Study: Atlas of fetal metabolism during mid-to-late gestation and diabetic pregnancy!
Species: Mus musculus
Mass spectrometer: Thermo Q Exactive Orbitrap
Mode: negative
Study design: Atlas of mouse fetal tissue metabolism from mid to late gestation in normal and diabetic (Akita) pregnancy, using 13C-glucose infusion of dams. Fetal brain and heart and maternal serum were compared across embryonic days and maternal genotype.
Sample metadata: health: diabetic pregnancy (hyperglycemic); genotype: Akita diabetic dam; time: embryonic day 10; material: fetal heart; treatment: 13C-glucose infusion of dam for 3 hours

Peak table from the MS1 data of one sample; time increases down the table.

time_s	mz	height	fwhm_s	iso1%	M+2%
1095	489.8509	7.1e5	33	-	-
1095	983.6666	6.9e5	23	-	-
1095	122.9705	6.8e5	52	-	-
1095	100.9729	6.5e5	39	-	-
1095	270.9412	6.4e5	42	-	-
1095	772.2409	6.4e5	23	65	-
1095	769.7668	6.2e5	23	-	-
1095	970.6753	6.1e5	30	-	-
1095	256.9256	5.9e5	42	-	-
1095	100.9874	5.7e5	42	-	-
1095	537.8295	5.7e5	23	-	-
1095	727.7752	5.7e5	21	-	-
1095	310.9334	5.6e5	36	-	-
1095	674.7937	5.3e5	26	-	-
1098	122.9658	9.8e7	52	-	-
1098	367.8800	4.1e7	33	5	-
1098	272.9204	1.5e7	42	4	2
1098	277.9232	8.4e6	36	-	-
1098	738.7523	3.6e6	23	14	-
1098	771.7390	3.4e6	23	12	-
1098	145.9817	2.8e6	52	-	-
1098	791.7349	2.3e6	23	16	-
1098	271.9365	1.7e6	20	-	-
1098	601.8024	1.7e6	27	-	-
1098	707.7661	1.3e6	26	-	-
1098	683.4358	1.1e6	23	-	-
1098	580.3086	9.5e5	23	78	-
1098	719.2590	8.9e5	26	111	-
1098	139.9923	8.4e5	27	-	-
1098	732.0889	8.4e5	20	-	-
1098	400.8382	8.2e5	36	-	-
1098	789.3994	7.2e5	23	-	-
1098	686.2725	7.2e5	26	69	-
1098	950.6834	6.8e5	23	-	-
1098	855.7206	6.6e5	23	-	-
1098	400.8438	6.2e5	33	-	-
1098	190.9533	5.6e5	39	-	-
1098	864.7106	5.4e5	33	-	-
1101	188.9376	1.3e8	45	2	-
1101	613.2949	1.3e6	27	-	-
1101	82.9730	1.2e6	39	-	-
1101	228.9185	9.8e5	42	-	-
1101	147.9610	9.4e5	45	-	-
1101	303.9076	9.4e5	33	-	-
1101	167.9590	9.0e5	52	-	-
1101	228.9210	8.2e5	39	-	-
1101	813.7302	6.9e5	23	-	-
1101	294.8881	5.7e5	42	-	-
1104	100.9839	6.8e7	39	-	-
1107	228.9706	7.5e5	21	-	-
1107	188.9676	7.1e5	30	-	-
1107	122.9815	6.9e5	42	-	-
1107	122.9517	5.8e5	28	-	-
1110	673.7618	5.5e5	19	-	-
1110	587.7940	5.4e5	16	-	-
1113	408.8527	3.7e6	19	12	-
1113	375.8670	2.9e6	16	9	-
1113	840.6949	1.3e6	19	-	-
1113	734.7307	8.9e5	16	-	-
1113	946.6589	6.1e5	19	-	-
1113	620.7801	6.0e5	16	-	-
1113	567.7979	5.6e5	19	-	-
1117	355.8709	3.9e6	19	8	-
1117	522.8030	2.9e6	22	7	9
1117	628.7670	2.2e6	19	9	9
1117	562.7954	1.5e6	22	9	11
1117	500.8216	1.5e6	22	-	-
1120	416.8397	1.1e7	26	5	5
1120	350.8682	1.0e7	29	3	6
1120	456.8320	4.0e6	26	6	9
1120	363.8580	1.2e6	22	14	-
1123	310.8761	1.5e7	29	3	7
1123	394.8578	9.4e5	29	-	-
1123	372.8759	8.2e5	29	-	-
1123	328.8863	7.9e5	29	-	-
1123	644.7411	7.4e5	26	-	-
1123	383.8541	6.4e5	22	16	-
1123	578.7692	6.4e5	22	-	-
1126	244.9044	2.0e7	29	2	7
1126	432.8134	3.9e6	26	7	13
1126	288.8943	3.4e6	29	4	7
1126	472.8057	1.5e6	22	-	-
1126	538.7770	1.4e6	22	-	-
1126	293.8972	8.6e5	32	-	-
1126	146.9845	8.5e5	35	-	-
1126	516.7952	8.5e5	22	-	-
1126	424.8268	7.2e5	22	-	-
1126	253.9047	6.1e5	29	-	-
1126	359.8686	5.4e5	29	-	-
1129	204.9117	3.2e7	32	2	7
1129	138.9397	1.9e7	32	1	6
1129	182.9297	1.1e7	32	3	7
1129	326.8498	5.3e6	29	3	13
1129	160.9476	4.5e6	19	2	7
1129	366.8420	3.6e6	26	4	13
1129	200.9403	3.5e6	35	-	-
1129	304.8681	1.6e6	26	4	14
1129	178.9323	1.3e6	32	-	-
1129	187.9327	1.3e6	32	-	-
1129	222.9223	9.5e5	32	-	-
